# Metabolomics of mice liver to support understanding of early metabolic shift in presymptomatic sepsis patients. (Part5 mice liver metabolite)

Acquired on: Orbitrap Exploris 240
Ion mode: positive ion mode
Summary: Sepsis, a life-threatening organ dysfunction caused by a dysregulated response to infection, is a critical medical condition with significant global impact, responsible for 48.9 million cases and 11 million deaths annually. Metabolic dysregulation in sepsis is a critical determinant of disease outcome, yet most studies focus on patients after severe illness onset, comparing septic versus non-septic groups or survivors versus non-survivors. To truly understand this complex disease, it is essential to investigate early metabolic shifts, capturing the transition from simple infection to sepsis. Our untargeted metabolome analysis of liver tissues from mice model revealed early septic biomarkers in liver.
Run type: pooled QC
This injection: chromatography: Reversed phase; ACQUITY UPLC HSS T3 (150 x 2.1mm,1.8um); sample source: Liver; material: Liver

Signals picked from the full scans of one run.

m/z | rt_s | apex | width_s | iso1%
317.147 | 391 | 4.4e5 | 3 | -
492.818 | 391 | 4.2e5 | 3 | -
675.882 | 391 | 3.9e5 | 3 | 79
782.401 | 391 | 2.2e5 | 7 | -
582.313 | 391 | 1.9e5 | 3 | -
616.334 | 391 | 1.4e5 | 3 | -
387.260 | 392 | 1.1e6 | 5 | -
787.955 | 392 | 9.7e5 | 3 | 90
174.149 | 392 | 6.5e5 | 3 | -
166.086 | 392 | 6.1e5 | 3 | -
789.937 | 392 | 5.0e5 | 3 | 104
626.812 | 392 | 4.9e5 | 3 | 73
401.287 | 392 | 4.8e5 | 3 | -
72.081 | 392 | 4.6e5 | 3 | -
446.260 | 392 | 4.5e5 | 3 | -
533.349 | 392 | 4.4e5 | 3 | -
484.275 | 392 | 4.1e5 | 3 | 71
565.856 | 392 | 4.1e5 | 3 | 63
769.798 | 392 | 3.1e5 | 3 | 77
636.357 | 392 | 2.9e5 | 3 | 99
666.391 | 392 | 2.7e5 | 3 | -
409.242 | 392 | 2.7e5 | 5 | -
577.309 | 392 | 2.3e5 | 3 | -
414.249 | 392 | 2.1e5 | 3 | -
850.178 | 392 | 2.1e5 | 3 | 118
603.335 | 392 | 2.0e5 | 5 | -
693.706 | 392 | 1.8e5 | 3 | -
577.852 | 392 | 1.6e5 | 3 | -
410.228 | 392 | 1.5e5 | 3 | -
798.949 | 392 | 1.3e5 | 3 | 117
491.250 | 392 | 1.2e6 | 3 | -
711.892 | 392 | 7.2e5 | 3 | 75
578.953 | 392 | 6.4e5 | 3 | 85
638.135 | 392 | 4.5e5 | 3 | -
382.245 | 392 | 4.2e5 | 3 | -
366.202 | 392 | 4.1e5 | 3 | -
765.385 | 392 | 3.7e5 | 2 | -
572.864 | 392 | 3.5e5 | 3 | -
673.358 | 392 | 3.5e5 | 3 | 81
725.909 | 392 | 3.1e5 | 3 | 70
360.213 | 392 | 2.9e5 | 3 | -
579.980 | 392 | 2.8e5 | 3 | 99
765.586 | 392 | 2.7e5 | 3 | -
765.186 | 392 | 2.4e5 | 3 | -
486.256 | 392 | 2.4e5 | 3 | -
705.636 | 392 | 2.2e5 | 2 | -
414.188 | 392 | 2.2e5 | 3 | -
682.380 | 392 | 2.2e5 | 3 | 97
625.339 | 392 | 1.7e5 | 3 | -
684.352 | 392 | 1.2e5 | 3 | -
115.075 | 392 | 1.2e5 | 14 | -
274.176 | 393 | 5.7e5 | 3 | -
702.373 | 393 | 5.2e5 | 3 | 76
665.016 | 393 | 4.8e5 | 3 | 88
638.387 | 393 | 3.6e5 | 3 | -
634.313 | 393 | 3.0e5 | 2 | 82
705.386 | 393 | 2.9e5 | 3 | -
682.631 | 393 | 2.6e5 | 3 | -
388.184 | 393 | 2.6e5 | 3 | -
681.364 | 393 | 2.0e5 | 5 | -
794.427 | 393 | 1.8e5 | 3 | -
501.246 | 393 | 1.6e5 | 5 | -
565.799 | 393 | 1.5e5 | 5 | -
463.759 | 394 | 9.3e5 | 3 | 50
485.327 | 394 | 6.8e5 | 3 | 47
421.212 | 394 | 5.1e5 | 3 | -
488.308 | 394 | 5.0e5 | 3 | -
345.213 | 394 | 4.8e5 | 3 | -
503.325 | 394 | 4.0e5 | 3 | -
364.227 | 394 | 3.1e5 | 3 | -
689.880 | 394 | 2.9e5 | 2 | -
637.719 | 394 | 2.9e5 | 3 | -
688.402 | 394 | 2.5e5 | 3 | -
334.178 | 394 | 2.3e5 | 8 | -
575.322 | 394 | 2.2e5 | 4 | -
639.351 | 394 | 1.6e5 | 3 | -
620.338 | 394 | 1.1e6 | 3 | -
478.272 | 394 | 7.9e5 | 3 | 54
867.440 | 394 | 3.3e5 | 3 | -
781.402 | 394 | 3.2e5 | 3 | 73
332.218 | 394 | 3.0e5 | 3 | -
764.793 | 394 | 2.2e5 | 3 | -
578.359 | 395 | 1.2e6 | 3 | 63
260.161 | 395 | 6.6e5 | 3 | -
875.031 | 395 | 6.5e5 | 3 | -
282.142 | 395 | 5.1e5 | 3 | -
566.297 | 395 | 4.8e5 | 3 | 72
874.631 | 395 | 4.8e5 | 3 | 37
509.201 | 395 | 4.4e5 | 3 | -
438.725 | 395 | 3.7e5 | 3 | -
516.314 | 395 | 3.7e5 | 2 | -
273.121 | 395 | 3.5e5 | 3 | -
487.219 | 395 | 3.3e5 | 3 | -
875.432 | 395 | 2.7e5 | 2 | -
729.027 | 395 | 2.5e5 | 3 | 157
489.774 | 395 | 2.1e5 | 3 | -
694.721 | 395 | 1.9e5 | 3 | 151
669.340 | 395 | 1.4e5 | 3 | -
472.325 | 396 | 9.5e5 | 3 | -
874.831 | 396 | 7.3e5 | 3 | -
